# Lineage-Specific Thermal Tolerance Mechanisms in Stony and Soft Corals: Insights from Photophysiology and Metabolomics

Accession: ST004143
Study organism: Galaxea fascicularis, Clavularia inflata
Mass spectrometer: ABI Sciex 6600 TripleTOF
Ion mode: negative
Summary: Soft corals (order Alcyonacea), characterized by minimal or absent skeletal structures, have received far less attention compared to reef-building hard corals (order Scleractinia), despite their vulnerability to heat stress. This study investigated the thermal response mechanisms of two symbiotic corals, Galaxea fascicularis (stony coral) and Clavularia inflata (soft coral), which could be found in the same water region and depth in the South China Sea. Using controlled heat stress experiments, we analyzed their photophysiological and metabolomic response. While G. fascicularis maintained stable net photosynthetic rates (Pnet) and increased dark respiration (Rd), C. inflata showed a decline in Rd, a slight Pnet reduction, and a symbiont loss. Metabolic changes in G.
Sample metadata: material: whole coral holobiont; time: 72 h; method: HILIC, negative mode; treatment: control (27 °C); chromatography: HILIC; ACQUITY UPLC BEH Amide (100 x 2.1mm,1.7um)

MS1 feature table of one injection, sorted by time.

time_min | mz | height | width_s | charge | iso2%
5.21 | 361.172 | 4.9e3 | 6 | - | -
5.21 | 442.302 | 4.6e3 | 4 | 1 | -
5.21 | 144.066 | 4.2e3 | 4 | - | -
5.21 | 388.183 | 3.5e3 | 7 | - | -
5.21 | 657.324 | 3.2e3 | 8 | - | -
5.21 | 513.267 | 3.1e3 | 7 | - | -
5.21 | 527.354 | 2.7e3 | 4 | - | -
5.22 | 295.115 | 9.7e3 | 5 | 1 | -
5.22 | 566.258 | 4.7e3 | 3 | - | -
5.22 | 304.114 | 3.8e3 | 3 | - | -
5.22 | 533.252 | 3.0e3 | 7 | - | -
5.22 | 200.056 | 2.9e3 | 7 | - | -
5.22 | 573.292 | 2.5e3 | 5 | - | -
5.23 | 357.250 | 4.9e3 | 6 | - | -
5.23 | 485.243 | 2.8e3 | 6 | - | -
5.23 | 577.278 | 2.4e3 | 5 | - | -
5.23 | 528.277 | 2.3e3 | 3 | - | -
5.23 | 445.228 | 2.3e3 | 6 | - | -
5.24 | 402.198 | 1.2e4 | 5 | 1 | -
5.24 | 543.350 | 5.8e3 | 3 | 1 | -
5.24 | 572.302 | 3.8e3 | 5 | - | -
5.24 | 428.141 | 3.5e3 | 5 | - | -
5.24 | 599.316 | 3.2e3 | 4 | - | -
5.24 | 381.085 | 2.9e3 | 10 | - | -
5.24 | 251.070 | 2.9e3 | 3 | - | -
5.24 | 547.270 | 2.9e3 | 8 | - | -
5.24 | 529.333 | 2.9e3 | 4 | - | -
5.24 | 769.419 | 2.3e3 | 10 | - | -
5.26 | 344.182 | 7.3e3 | 4 | 1 | -
5.26 | 491.137 | 7.2e3 | 3 | - | -
5.26 | 256.093 | 5.9e3 | 4 | - | -
5.26 | 548.243 | 5.8e3 | 3 | - | -
5.26 | 406.998 | 4.3e3 | 3 | - | -
5.26 | 704.343 | 2.9e3 | 4 | - | -
5.27 | 430.230 | 9.7e3 | 5 | 1 | -
5.27 | 429.233 | 6.7e3 | 5 | - | -
5.27 | 337.905 | 4.2e3 | 29 | - | -
5.27 | 194.905 | 3.5e3 | 3 | - | -
5.27 | 358.197 | 3.4e3 | 3 | - | -
5.28 | 429.135 | 1.0e4 | 6 | 1 | -
